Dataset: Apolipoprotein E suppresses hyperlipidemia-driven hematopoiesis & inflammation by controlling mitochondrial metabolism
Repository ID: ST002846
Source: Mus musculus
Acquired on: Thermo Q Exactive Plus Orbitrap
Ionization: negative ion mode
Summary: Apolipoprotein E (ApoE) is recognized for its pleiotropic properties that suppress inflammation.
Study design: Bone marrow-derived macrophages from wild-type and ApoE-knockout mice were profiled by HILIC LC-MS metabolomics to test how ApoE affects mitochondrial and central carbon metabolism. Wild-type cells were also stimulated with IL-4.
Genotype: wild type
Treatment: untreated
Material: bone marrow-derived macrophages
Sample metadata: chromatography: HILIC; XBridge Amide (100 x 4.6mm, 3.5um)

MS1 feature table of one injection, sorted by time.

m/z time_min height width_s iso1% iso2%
275.0321 8.90 1.5e6 7 - -
303.9880 8.90 1.2e6 7 - -
206.0107 8.92 2.3e7 7 4 4
210.0387 8.92 8.3e6 7 6 -
181.9663 8.92 7.0e6 7 - -
288.0139 8.92 5.5e6 7 - -
320.9978 8.92 4.2e6 7 8 -
60.0171 8.92 3.6e6 46 - -
183.9633 8.92 2.4e6 7 - -
185.9942 8.92 2.3e6 7 - -
238.9942 8.92 2.3e6 8 - -
292.0418 8.92 1.8e6 7 - -
181.0721 8.95 2.4e7 15 5 1
92.9281 8.95 6.6e6 7 - -
94.9252 8.95 3.9e6 10 - -
370.0175 8.95 3.8e6 7 - -
403.0011 8.95 2.6e6 7 - -
452.0206 8.95 1.8e6 7 - -
241.0931 8.95 1.4e6 15 - -
485.0038 8.95 1.3e6 8 - -
116.9726 8.98 6.5e7 16 2 33
215.0331 8.98 7.7e6 20 6 25
127.0015 8.98 5.4e6 24 - -
171.0278 8.98 4.0e6 21 7 -
280.9790 9.01 1.6e7 20 6 29
362.9824 9.01 1.3e7 23 - -
198.9758 9.01 9.3e6 20 4 33
364.9794 9.01 3.8e6 23 10 -
338.9380 9.01 1.2e6 11 - -
141.0113 9.03 6.0e6 15 - -
446.9822 9.03 2.4e6 26 18 -
141.1917 9.06 2.6e6 7 - -
179.0564 9.11 2.9e7 20 6 1
239.0775 9.11 1.0e7 18 10 3
444.9856 9.11 8.2e6 24 - -
526.9882 9.11 5.4e6 24 13 37
321.0809 9.11 5.1e6 18 13 -
161.0457 9.11 3.8e6 20 9 -
113.0246 9.11 3.4e6 18 - -
608.9924 9.11 3.2e6 26 - -
101.0244 9.11 2.6e6 21 - -
690.9992 9.11 2.1e6 26 23 36
143.0350 9.11 1.8e6 20 - -
363.9858 9.11 1.2e6 21 - -
141.0093 9.14 2.5e6 24 - -
141.0631 9.14 1.8e6 18 - -
71.0140 9.14 1.7e6 21 - -
140.9736 9.14 1.2e6 15 - -
140.9978 9.14 1.2e6 15 - -
141.0117 9.17 5.6e6 20 - -
141.1915 9.17 3.8e6 24 8 -
141.3668 9.20 1.2e6 20 - -
141.0079 9.22 1.2e6 24 - -
118.9697 9.28 7.4e6 34 - -
140.8418 9.28 2.9e6 24 - -
838.5535 9.28 1.3e6 62 - -
674.0425 9.28 1.2e6 62 - -
135.0303 9.28 1.2e6 8 - -
797.0476 9.30 9.3e6 93 - -
879.0523 9.30 3.6e6 85 29 -
140.9714 9.30 1.9e6 42 - -
756.5487 9.30 1.3e6 72 - -
387.0269 9.33 1.7e8 139 - -
469.0300 9.33 1.1e8 137 12 3
551.0322 9.33 7.2e7 135 15 4
633.0387 9.33 4.1e7 134 17 4
715.0432 9.33 2.5e7 95 20 5
141.0117 9.33 5.8e6 28 - -
756.0470 9.33 3.0e6 80 19 -
140.8442 9.33 2.8e6 8 - -
61.2283 9.33 2.7e6 47 - -
61.2274 9.33 1.4e6 47 - -
140.9980 9.33 1.4e6 39 - -
70.3402 9.33 1.4e6 39 - -
187.0979 9.33 1.3e6 8 - -
797.5497 9.36 1.4e6 47 17 -
388.0302 9.49 1.9e7 139 - -
798.0509 9.49 1.9e6 88 - -
838.0515 9.52 2.5e6 55 - -
225.0242 9.55 2.1e6 143 - -
141.0217 9.60 4.1e6 8 - -
141.0618 9.63 1.9e6 24 - -
141.0244 9.66 4.7e6 75 - -
127.0014 9.66 2.4e6 24 - -
320.9975 9.71 2.7e6 51 9 -
141.0354 9.71 1.3e6 33 - -
140.8420 9.74 2.7e6 6 - -
485.0037 9.74 2.6e6 55 - -
567.0082 9.74 2.3e6 51 - -
141.0619 9.74 2.0e6 23 - -
649.0123 9.74 1.7e6 54 - -
190.0158 9.74 1.7e6 15 - -
498.0563 9.77 1.8e6 16 19 -
140.9731 9.77 1.7e6 21 - -
88.0407 9.79 6.0e6 20 - -
334.0501 9.79 2.8e6 16 10 -
416.0535 9.79 2.5e6 15 16 -
580.0607 9.79 1.5e6 15 19 -
170.0437 9.82 1.1e7 15 5 -
286.0605 9.82 3.5e6 10 11 -
60.0171 9.82 3.3e6 13 - -
252.0468 9.82 2.0e6 15 - -
140.9711 9.85 1.8e6 10 - -
212.0656 9.85 1.3e6 13 - -
141.0171 9.96 9.4e8 147 4 1
305.0235 9.96 2.2e8 140 9 2
223.0202 9.96 2.0e8 142 6 -
200.0542 9.96 1.0e7 13 7 -
118.0511 9.96 5.9e6 13 4 -
60.0171 9.96 4.0e6 8 - -
389.0315 9.96 3.8e6 139 - -
403.0008 9.96 3.0e6 52 - -
127.0014 9.96 2.8e6 91 - -
282.0573 9.96 1.7e6 13 - -
364.0609 9.96 1.7e6 11 - -
446.0640 9.96 1.5e6 11 - -
141.0116 9.98 6.5e6 46 - -
61.2282 9.98 2.3e6 13 - -
140.8443 9.98 1.7e6 20 - -
305.0051 9.98 1.3e6 140 - -
223.0086 9.98 1.2e6 80 - -
116.9728 10.01 9.2e6 11 - -
141.0368 10.15 1.8e6 28 - -
141.0116 10.17 6.2e6 21 - -
308.0990 10.17 2.3e6 10 - -
141.0631 10.26 1.8e6 21 - -
141.0117 10.28 6.0e6 26 - -
140.8416 10.28 2.4e6 16 - -
156.0280 10.31 2.4e6 13 - -
61.2282 10.31 2.0e6 28 - -
140.9712 10.36 1.8e6 13 - -
140.9989 10.39 1.3e6 10 - -
227.0652 10.45 2.5e7 13 7 -
391.0718 10.45 6.9e6 13 12 -
555.0791 10.45 3.4e6 13 17 -
719.0878 10.45 1.7e6 11 18 -
141.0365 10.45 1.3e6 23 - -
145.0620 10.47 2.5e7 13 6 -
316.1172 10.47 4.1e6 11 13 -
398.1205 10.47 2.0e6 11 - -
309.0685 10.50 7.5e6 13 10 -
473.0747 10.50 5.0e6 13 14 -
637.0837 10.50 2.5e6 13 20 -
127.0514 10.50 2.3e6 13 - -
480.1233 10.50 1.7e6 13 17 -
562.1277 10.50 1.3e6 11 20 -
141.0119 10.53 6.1e6 23 - -
141.0619 10.53 1.9e6 34 - -
141.3668 10.53 1.6e6 42 - -
117.0195 10.61 7.5e6 7 4 -
131.0351 10.61 1.2e6 8 - -
221.0047 10.64 3.5e6 10 - -
199.0227 10.64 2.1e6 11 - -
303.0079 10.64 1.9e6 10 - -
385.0113 10.64 1.4e6 10 - -
186.0386 10.66 2.9e6 15 7 -
124.0017 10.72 2.1e6 127 - -
140.9727 10.72 1.8e6 11 - -
141.0115 10.74 6.4e6 20 - -
141.0260 10.77 2.0e6 116 - -
140.6695 10.80 1.3e6 99 - -
214.0488 10.85 5.9e6 15 6 -
60.0173 10.85 3.7e6 13 - -
141.0118 10.88 6.1e6 21 - -
296.0520 10.88 1.9e6 15 - -
140.9710 10.88 1.8e6 15 - -
141.1915 10.91 3.9e6 24 - -
140.8416 10.91 2.5e6 33 - -
61.2281 10.94 2.2e6 11 - -
140.6683 10.96 2.3e6 26 20 -
61.2283 10.96 2.1e6 26 - -
141.0116 10.99 6.0e6 23 - -
141.0631 10.99 1.8e6 8 - -
140.9705 11.07 1.7e6 10 - -
250.0312 11.10 5.7e6 13 9 -
332.0345 11.10 3.7e6 11 12 -
168.0280 11.10 3.6e6 13 - -
414.0378 11.10 3.3e6 11 12 -
578.0449 11.10 3.1e6 11 20 -
496.0404 11.10 3.0e6 11 14 -
146.0460 11.13 1.2e7 11 6 -
228.0492 11.13 3.6e6 11 9 -
660.0490 11.13 2.3e6 10 20 -
742.0536 11.13 1.4e6 13 32 -
141.1921 11.15 3.2e6 10 - -
60.0171 11.18 4.2e6 15 - -
141.3661 11.18 4.0e6 20 - -
140.8445 11.18 1.7e6 10 - -
141.0637 11.18 1.3e6 8 - -
141.0118 11.21 5.7e6 26 - -
140.9720 11.21 1.9e6 26 - -
141.0125 11.26 3.8e6 16 - -
141.0615 11.29 1.5e6 11 - -
239.0774 11.37 1.4e7 13 8 -
236.0154 11.37 8.1e6 10 6 -
265.0751 11.37 7.5e6 12 6 3
179.0563 11.37 7.0e6 13 6 -
301.0519 11.37 5.9e6 10 10 34
119.0172 11.37 5.7e6 27 4 4
133.0145 11.37 5.3e6 12 4 -
318.0188 11.37 3.0e6 12 10 -
141.3661 11.37 2.6e6 23 - -
140.6707 11.37 2.0e6 12 - -
400.0221 11.37 1.9e6 10 9 -
241.0307 11.37 1.2e6 10 - -
132.0304 11.40 4.3e7 12 4 1
179.0384 11.40 7.4e6 27 5 3
214.0336 11.40 6.8e6 10 4 2
116.9726 11.40 5.0e6 23 - -
221.0309 11.40 3.3e6 13 - -
154.0624 11.40 1.7e6 25 - -
141.3638 11.40 1.4e6 12 - -
60.0171 11.43 4.5e6 8 - -
65.0145 11.43 1.5e6 16 - -
128.0356 11.43 1.4e6 20 - -
89.0248 11.45 6.1e6 15 - -
60.0171 11.54 4.6e6 28 - -
88.0407 11.54 2.6e6 8 - -
141.1921 11.59 1.2e6 10 - -
88.0407 11.65 2.4e6 36 - -
128.0355 11.73 1.7e6 20 - -
141.0126 11.82 1.2e6 15 - -
307.1151 11.87 3.9e6 12 11 2
89.0248 11.90 8.2e6 27 - -
88.9884 11.90 1.5e6 20 - -
116.9726 11.98 2.2e6 14 - -
128.0355 12.01 1.7e6 7 - -
89.0248 12.07 9.0e6 5 - -
60.0172 12.07 3.9e6 14 - -
130.0875 12.07 2.4e6 26 - -
89.0247 12.13 8.9e6 7 - -
173.0044 12.15 2.6e6 20 - -
662.1049 12.18 1.7e6 10 24 6
88.0407 12.24 2.1e6 7 - -
128.0355 12.24 1.9e6 31 - -
323.0292 12.24 1.4e6 12 12 3
606.0758 12.27 1.5e6 10 20 5
116.9726 12.30 1.7e6 12 - -
89.0248 12.33 8.4e6 31 - -
116.9726 12.41 1.5e6 17 - -
96.9696 12.44 1.3e6 10 - -
250.9818 12.47 1.7e6 29 - -
210.9316 12.50 1.9e6 10 - -
61.9883 12.50 1.2e6 40 - -
208.9348 12.53 4.7e6 9 - -
203.0564 12.53 2.6e6 7 - -
133.0145 12.56 1.5e7 19 4 -
149.0093 12.56 2.3e6 7 - -
613.1438 12.56 2.2e6 10 26 8
194.9062 12.56 1.7e6 7 - -
147.0301 12.56 1.6e6 9 - -
251.0200 12.56 1.4e6 5 - -
219.0513 12.56 1.3e6 9 9 -
163.0250 12.56 1.2e6 7 - -
134.8949 12.59 4.1e6 14 - -
388.0563 12.59 2.8e6 5 - -
136.8919 12.59 1.1e6 14 - -
174.9378 12.62 1.1e7 9 - -
252.9150 12.62 4.4e6 9 - -
98.9559 12.62 3.0e6 12 - -
178.9635 12.62 3.0e6 12 - -
216.9096 12.62 2.2e6 9 - -
194.9277 12.65 3.3e7 9 - -
196.9235 12.65 2.8e6 9 - -
78.9593 12.70 2.7e6 5 - -
210.0288 12.73 2.2e7 8 4 1
157.0144 12.73 1.7e7 8 5 1
205.0356 12.73 2.1e6 8 6 -
131.0352 12.73 1.8e6 8 5 -
175.0187 12.73 1.4e6 7 - -
175.0250 12.76 1.7e8 8 7 1
189.0407 12.76 4.6e7 7 7 1
60.0171 12.76 4.4e6 22 - -
96.9697 12.76 3.6e6 79 - -
232.0106 12.76 3.6e6 10 4 -
130.0875 12.76 2.4e6 57 - -
128.0355 12.79 1.9e6 24 - -
154.0277 12.81 1.8e6 15 4 -
112.0518 12.90 1.3e6 44 5 -
89.0248 12.93 8.5e6 26 - -
117.0195 12.93 2.4e6 14 - -
172.9582 12.93 2.2e6 104 - -
60.0172 13.01 3.9e6 12 1 -
88.0407 13.04 1.8e6 15 - -
78.9594 13.04 1.2e6 7 - -
161.0094 13.10 1.3e6 15 6 -
117.0195 13.13 4.7e6 12 3 -
131.0352 13.13 3.8e6 10 4 -
175.0250 13.13 2.3e6 10 6 -
140.0121 13.16 3.1e7 17 - -
133.0145 13.16 6.1e6 21 4 -
78.9594 13.16 1.8e6 15 - -
222.0151 13.19 1.8e6 19 - -
88.0407 13.30 1.8e6 9 - -
205.0356 13.30 1.6e6 17 7 -
61.9883 13.30 1.4e6 36 - -
89.0248 13.41 8.0e6 7 - -
88.0408 13.53 1.8e6 17 - -
191.0200 13.56 8.9e6 16 6 1
89.0248 13.59 8.5e6 14 - -
89.0248 13.70 7.8e6 10 - -
60.0171 13.70 4.0e6 43 1 -
130.0875 13.70 2.3e6 29 - -
65.0145 13.73 1.7e6 121 - -
130.0875 13.79 2.2e6 10 - -
168.0434 13.84 1.3e6 17 4 -
89.0247 13.87 7.8e6 9 - -
242.0802 13.87 3.1e6 17 7 1
88.0407 13.93 1.7e6 19 - -
89.0248 13.96 8.2e6 24 - -
60.0172 13.96 3.7e6 10 - -
130.0875 13.96 2.2e6 14 - -
96.9697 14.10 2.6e6 125 - -
88.0407 14.16 1.7e6 10 - -
172.9582 14.19 3.0e6 72 - -
130.0875 14.30 2.1e6 12 - -
134.8949 14.36 1.4e6 22 - -
191.0200 14.39 2.0e7 12 6 1
133.0145 14.39 6.6e6 22 4 -
505.9890 14.39 4.4e6 22 11 3
194.9061 14.39 1.4e6 22 - -
173.0045 14.44 2.6e6 111 - -
130.9575 14.44 1.6e6 12 - -
286.9122 14.47 1.4e6 54 - -
173.1046 14.61 5.2e6 25 6 -
172.9582 14.61 3.0e6 12 - -
141.0172 14.70 2.7e7 8 - -
140.0121 14.70 1.4e6 51 - -
130.0875 14.75 2.0e6 8 - -
145.0984 14.89 1.0e7 24 5 -
130.0875 14.92 2.2e6 89 - -
88.0408 14.92 1.6e6 32 - -
89.0248 14.98 7.8e6 32 - -
191.0200 15.00 1.6e7 8 6 1
305.0692 15.00 7.8e6 8 24 -
611.1484 15.00 5.8e6 10 21 9
267.0149 15.00 1.9e6 8 11 -
130.9575 15.03 1.3e6 12 - -
134.8949 15.03 1.3e6 15 - -
173.0045 15.09 2.1e6 96 - -
60.0172 15.29 3.5e6 9 - -
89.0248 15.40 7.6e6 34 - -
88.0408 15.69 1.5e6 10 - -
89.0248 15.74 7.5e6 14 - -
89.0248 15.89 7.5e6 21 - -
88.0407 15.89 1.5e6 10 - -
60.0172 16.03 3.4e6 12 - -
88.0407 16.15 1.4e6 12 - -
96.9697 16.18 2.4e6 9 1 -
88.0407 16.29 1.5e6 24 - -
116.0719 16.29 1.2e6 16 - -
89.0248 16.32 7.7e6 17 - -
130.0875 16.35 2.1e6 12 - -
141.0172 16.38 2.1e7 151 - -
65.0145 16.44 1.6e6 213 - -
89.0248 16.53 7.4e6 7 - -
60.0172 16.55 3.6e6 9 - -
130.0875 16.67 2.0e6 17 - -
89.0248 16.70 7.2e6 9 - -
88.0407 16.73 1.4e6 10 - -
61.9883 16.76 1.8e6 207 - -
89.0248 16.79 7.6e6 21 - -
61.9883 16.93 1.7e6 5 - -
89.0248 16.96 7.8e6 65 - -
116.0719 16.99 1.3e6 79 - -
61.9883 17.10 1.9e6 24 - -
130.9575 17.19 1.2e6 37 - -
96.9697 17.28 2.6e6 66 - -
130.0875 17.28 2.0e6 68 - -
88.0407 17.28 1.5e6 49 - -
61.9883 17.34 2.2e6 14 - -
61.9883 17.81 2.5e6 72 - -
88.0407 17.84 1.3e6 12 - -
172.9582 17.87 4.9e6 195 - -
88.0407 18.01 1.4e6 9 - -
130.0875 18.04 2.0e6 26 - -
88.0407 18.15 1.3e6 12 - -
89.0248 18.24 8.8e6 31 - -
88.0407 18.30 1.3e6 9 - -
94.9807 18.41 1.3e6 7 - -
94.9807 18.58 1.2e6 10 - -
172.9582 18.76 6.6e6 53 - -
130.0875 18.76 2.1e6 27 - -
94.9807 18.78 1.1e6 10 - -
96.9697 18.84 3.0e6 90 - -
89.0248 18.93 1.0e7 41 - -
